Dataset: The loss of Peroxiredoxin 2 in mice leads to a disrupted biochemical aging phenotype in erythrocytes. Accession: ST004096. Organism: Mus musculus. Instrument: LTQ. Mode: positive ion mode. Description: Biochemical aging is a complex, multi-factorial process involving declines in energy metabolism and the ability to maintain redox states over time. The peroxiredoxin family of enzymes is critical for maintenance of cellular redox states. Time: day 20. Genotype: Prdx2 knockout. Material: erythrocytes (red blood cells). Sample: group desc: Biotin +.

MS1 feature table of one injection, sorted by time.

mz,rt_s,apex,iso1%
144.2,293,1.1e4,-
502.4,293,1.1e4,-
729.3,293,7.0e3,-
562.2,293,5.1e4,-
748.2,293,2.3e4,-
656.4,293,2.0e4,-
784.3,294,1.1e4,-
560.0,294,1.1e4,-
478.2,294,7.5e3,-
416.5,294,3.1e4,-
423.2,294,3.0e4,-
291.2,294,2.4e4,-
460.2,294,1.4e4,-
433.3,294,1.1e4,-
343.2,294,3.8e4,-
342.2,294,2.0e4,-
834.5,294,1.1e4,-
255.2,295,4.1e4,-
691.2,295,2.6e4,59
574.2,295,1.9e4,-
141.2,295,2.1e4,-
526.2,295,1.9e4,-
263.1,295,1.7e4,-
488.3,295,1.2e4,-
689.9,295,1.1e4,-
687.3,295,1.0e4,-
682.4,295,9.9e3,-
457.5,295,6.8e3,-
288.2,296,6.0e4,-
262.1,296,4.1e4,-
267.2,296,3.3e4,-
408.4,296,2.3e4,-
261.2,296,2.0e4,-
668.9,296,8.7e3,-
672.4,296,8.5e3,-
750.4,296,7.6e3,-
227.1,296,3.8e4,-
381.5,296,1.5e4,-
364.1,296,9.9e3,-
154.2,296,9.2e3,-
586.3,297,6.1e4,46
547.3,297,5.3e4,28
503.3,297,4.0e4,-
481.1,297,1.3e4,-
376.2,297,1.3e4,-
679.9,297,1.1e4,-
128.3,297,1.1e4,-
403.1,297,6.2e4,-
591.4,297,3.9e4,51
630.3,297,2.8e4,65
423.2,297,2.4e4,-
635.4,297,2.3e4,53
412.5,297,2.2e4,-
674.3,297,1.9e4,-
473.4,297,1.7e4,-
948.3,297,1.2e4,-
688.2,297,8.6e3,-
518.2,297,3.2e4,27
178.1,297,2.6e4,-
444.1,297,2.3e4,-
834.1,297,1.5e4,-
122.3,297,1.2e4,-
474.4,297,1.1e4,-
329.3,298,5.5e4,-
389.1,298,4.8e4,-
352.2,298,4.7e4,-
388.2,298,3.7e4,-
351.2,298,3.3e4,-
353.4,298,2.4e4,-
452.3,298,2.3e4,-
148.3,298,2.3e4,-
567.2,298,1.2e4,-
469.2,298,9.6e3,-
125.2,298,9.0e3,-
718.7,298,8.4e3,-
750.1,298,7.9e3,-
449.0,298,7.7e3,-
103.2,298,3.5e4,-
131.2,298,1.8e4,-
113.2,298,1.5e4,-
700.1,298,1.1e4,-
607.4,298,1.0e4,-
797.3,298,7.0e3,-
434.6,299,1.6e4,-
544.2,299,1.5e4,51
538.1,299,1.3e4,-
520.1,299,7.4e3,-
537.3,299,1.0e4,-
672.9,299,9.6e3,-
683.7,299,7.0e3,-
410.1,300,3.8e4,-
435.9,300,2.5e4,-
505.4,300,2.2e4,43
523.0,300,2.1e4,-
576.3,300,1.9e4,-
522.2,300,1.3e4,-
477.3,300,1.3e4,-
808.1,300,1.1e4,-
545.5,300,8.8e3,-
507.2,300,8.6e3,-
496.1,300,7.9e3,-
653.5,300,6.9e3,-
334.1,300,2.3e4,-
500.3,300,2.2e4,-
523.9,300,1.6e4,-
515.2,300,7.7e3,-
311.2,300,5.6e4,-
706.1,300,1.9e4,36
676.2,300,1.2e4,-
810.9,301,4.8e4,-
465.1,301,1.7e4,-
434.2,301,1.7e4,-
577.3,301,1.4e4,-
531.4,301,1.3e4,45
646.0,301,1.2e4,-
520.4,301,1.1e4,-
495.3,301,1.1e4,-
463.3,301,1.1e4,-
793.8,301,7.4e3,-
431.3,301,3.7e4,-
512.3,301,3.6e4,38
428.2,301,2.4e4,-
517.3,301,1.8e4,-
518.3,301,1.5e4,-
552.2,301,7.9e3,-
721.2,301,7.5e3,-
836.0,302,2.4e4,-
592.4,302,1.2e4,-
627.2,302,1.2e4,-
578.4,302,1.1e4,-
705.3,302,9.6e3,-
615.0,302,7.3e3,-
437.0,302,2.5e4,-
457.2,302,1.2e4,-
583.1,302,1.0e4,-
480.2,302,9.7e3,-
750.9,302,9.5e3,-
482.2,302,9.0e3,-
741.5,302,7.9e3,-
243.2,303,4.8e4,-
690.6,303,4.3e4,-
446.2,303,2.9e4,-
570.3,303,1.8e4,-
631.2,303,1.4e4,-
366.3,303,1.2e4,-
608.5,303,1.0e4,-
326.4,303,5.1e4,-
600.3,303,4.9e4,40
690.2,303,1.6e4,-
590.2,303,1.1e4,-
572.4,303,1.1e4,-
706.5,303,1.1e4,-
668.0,303,1.0e4,-
508.3,303,7.6e3,-
641.7,303,7.3e3,-
556.2,303,4.8e4,28
605.4,303,4.0e4,50
281.2,303,3.7e4,-
649.4,303,3.4e4,51
644.3,303,3.1e4,44
527.2,303,1.2e4,-
693.3,303,1.2e4,-
579.5,303,9.2e3,-
539.0,303,7.2e3,-
214.2,304,4.1e4,-
561.3,304,4.0e4,-
688.3,304,2.2e4,-
665.2,304,1.6e4,-
634.6,304,1.5e4,-
529.3,304,1.3e4,-
637.5,304,1.0e4,-
566.2,304,1.0e4,-
726.9,304,1.0e4,-
680.4,304,9.7e3,-
535.4,304,8.7e3,-
686.4,304,2.6e4,-
806.4,304,1.5e4,75
473.3,304,1.3e4,-
364.2,304,1.1e4,-
638.3,304,1.1e4,-
725.8,304,1.0e4,-
642.5,304,9.1e3,-
221.2,305,2.5e4,-
238.1,305,2.1e4,-
470.2,305,2.0e4,-
406.5,305,1.7e4,-
805.1,305,1.7e4,-
602.4,305,1.6e4,-
534.3,305,1.3e4,-
471.3,305,1.1e4,-
467.3,305,1.0e4,-
564.0,305,7.9e3,-
237.2,305,5.4e4,-
299.2,305,4.6e4,-
424.3,305,4.3e4,-
235.1,305,3.1e4,-
378.2,305,3.1e4,-
294.1,305,2.6e4,-
546.6,305,1.5e4,-
514.3,305,1.3e4,-
579.9,305,1.1e4,-
719.2,305,1.1e4,-
755.5,305,9.3e3,-
585.2,305,8.7e3,-
402.4,305,6.2e4,-
854.6,305,5.5e4,-
451.2,305,2.2e4,-
525.2,305,1.9e4,-
627.3,305,1.2e4,-
487.3,305,1.1e4,-
552.7,305,1.0e4,-
611.2,305,9.3e3,-
551.2,305,9.0e3,-
588.1,305,7.9e3,-
460.1,306,5.0e4,38
453.3,306,3.8e4,-
372.3,306,3.8e4,-
586.1,306,3.2e4,-
563.5,306,2.3e4,58
527.5,306,2.2e4,-
488.1,306,2.0e4,-
544.6,306,1.4e4,-
848.4,306,1.4e4,-
692.3,306,1.3e4,-
621.6,306,1.3e4,-
524.2,306,1.1e4,-
651.7,306,1.1e4,-
874.0,306,7.0e3,-
813.5,306,4.0e4,58
528.3,306,3.1e4,-
614.2,306,2.6e4,-
630.2,306,2.2e4,-
807.7,306,2.2e4,-
786.7,306,2.1e4,-
620.4,306,1.9e4,-
746.2,306,1.4e4,-
701.7,306,1.3e4,-
779.7,306,1.3e4,-
545.2,306,1.3e4,-
722.9,306,1.3e4,-
520.2,306,1.3e4,-
560.2,306,1.2e4,-
515.3,306,8.7e3,-
817.4,306,8.4e3,-
558.3,307,3.3e4,43
854.1,307,3.1e4,-
390.4,307,2.9e4,-
310.2,307,2.7e4,-
570.2,307,2.7e4,-
309.2,307,2.3e4,-
831.0,307,2.2e4,-
353.2,307,1.6e4,-
734.4,307,1.5e4,-
530.2,307,1.4e4,-
548.4,307,1.4e4,-
335.2,307,3.2e4,-
834.4,307,3.1e4,-
859.3,307,2.6e4,-
346.2,307,2.2e4,-
798.6,307,1.9e4,-
462.2,307,1.2e4,-
588.4,307,1.1e4,-
440.3,307,6.3e4,-
458.0,307,4.9e4,43
477.9,307,4.7e4,-
431.3,307,4.4e4,-
448.3,307,2.5e4,-
450.2,307,2.5e4,-
709.7,307,1.2e4,-
740.6,307,9.4e3,-
835.1,308,6.0e4,-
442.3,308,4.5e4,-
658.3,308,3.6e4,61
859.1,308,3.3e4,-
728.5,308,2.0e4,-
444.2,308,1.6e4,-
577.4,308,1.5e4,-
549.9,308,1.4e4,-
637.8,308,1.3e4,-
698.1,308,1.3e4,-
796.5,308,1.3e4,-
496.3,308,1.1e4,-
576.3,308,1.0e4,-
663.3,308,3.7e4,-
658.0,308,3.3e4,68
619.4,308,2.7e4,-
308.2,308,2.5e4,-
680.2,308,2.2e4,-
504.4,308,2.2e4,-
534.4,308,2.0e4,-
641.3,308,1.9e4,-
492.2,308,1.8e4,-
639.5,308,1.6e4,-
707.5,308,1.6e4,-
519.3,308,1.5e4,-
656.2,308,1.5e4,-
523.3,308,1.4e4,-
463.6,308,1.3e4,-
649.7,308,1.2e4,-
511.9,309,6.3e4,-
777.2,309,4.5e4,-
258.1,309,4.3e4,-
610.4,309,4.0e4,-
333.1,309,3.5e4,-
785.5,309,3.1e4,-
533.3,309,2.8e4,-
678.9,309,2.8e4,-
656.8,309,2.6e4,-
305.2,309,2.5e4,-
853.7,309,2.4e4,-
688.2,309,1.5e4,-
622.7,309,1.4e4,-
413.1,309,5.3e4,-
306.1,309,5.1e4,-
257.2,309,4.3e4,-
271.2,309,4.1e4,-
272.2,309,3.7e4,-
313.2,309,3.3e4,-
314.2,309,3.0e4,-
408.3,309,2.6e4,-
511.3,309,2.6e4,-
552.3,309,2.2e4,-
266.2,309,2.0e4,-
664.6,309,1.9e4,-
659.6,309,1.8e4,-
829.3,309,1.8e4,-
760.4,309,1.7e4,-
490.3,309,1.6e4,-
589.2,309,1.6e4,-
443.3,309,1.4e4,-
805.2,309,1.2e4,-
756.0,309,1.2e4,-
582.2,309,1.2e4,-
613.2,309,1.1e4,-
452.3,309,1.1e4,-
725.4,309,1.0e4,-
701.4,309,3.2e4,-
464.3,309,2.9e4,-
371.3,309,2.4e4,-
749.7,309,2.3e4,-
717.7,309,1.6e4,-
792.5,309,1.5e4,-
485.2,309,1.3e4,-
137.2,309,1.1e4,-
860.7,309,9.9e3,-
543.8,310,6.2e4,-
320.2,310,5.9e4,-
292.1,310,5.0e4,-
616.3,310,4.6e4,-
537.0,310,3.7e4,-
332.1,310,3.1e4,-
718.2,310,2.6e4,-
781.5,310,2.3e4,-
341.3,310,2.2e4,-
340.2,310,2.0e4,-
486.2,310,1.9e4,-
482.2,310,1.6e4,-
483.3,310,1.6e4,-
770.2,310,1.5e4,-
487.6,310,1.4e4,-
645.1,310,1.3e4,-
780.4,310,1.2e4,-
618.3,310,1.1e4,-
713.9,310,1.1e4,-
546.5,310,8.7e3,-
260.1,310,6.1e4,-
695.0,310,4.5e4,-
407.5,310,3.8e4,-
540.2,310,2.9e4,-
621.5,310,2.6e4,-
672.5,310,2.5e4,-
393.2,310,2.3e4,-
628.3,310,1.9e4,-
536.1,310,1.8e4,-
716.2,310,1.6e4,-
522.3,310,1.6e4,-
587.4,310,1.6e4,-
800.6,310,1.5e4,-
500.1,310,1.5e4,-
779.4,310,1.2e4,-
403.3,310,5.1e4,-
351.3,310,4.4e4,-
270.1,310,3.5e4,-
856.3,310,2.3e4,-
176.1,310,1.3e4,-
350.4,311,5.3e4,-
477.3,311,4.6e4,-
903.8,311,2.0e4,-
615.3,311,1.9e4,-
766.7,311,1.7e4,-
437.4,311,3.8e4,-
380.0,312,4.5e4,-
449.3,312,4.1e4,-
465.3,312,4.0e4,-
793.7,312,3.8e4,-
744.5,312,3.1e4,-
458.1,312,3.1e4,-
711.0,312,2.9e4,-
341.6,312,2.8e4,-
451.5,312,1.8e4,-
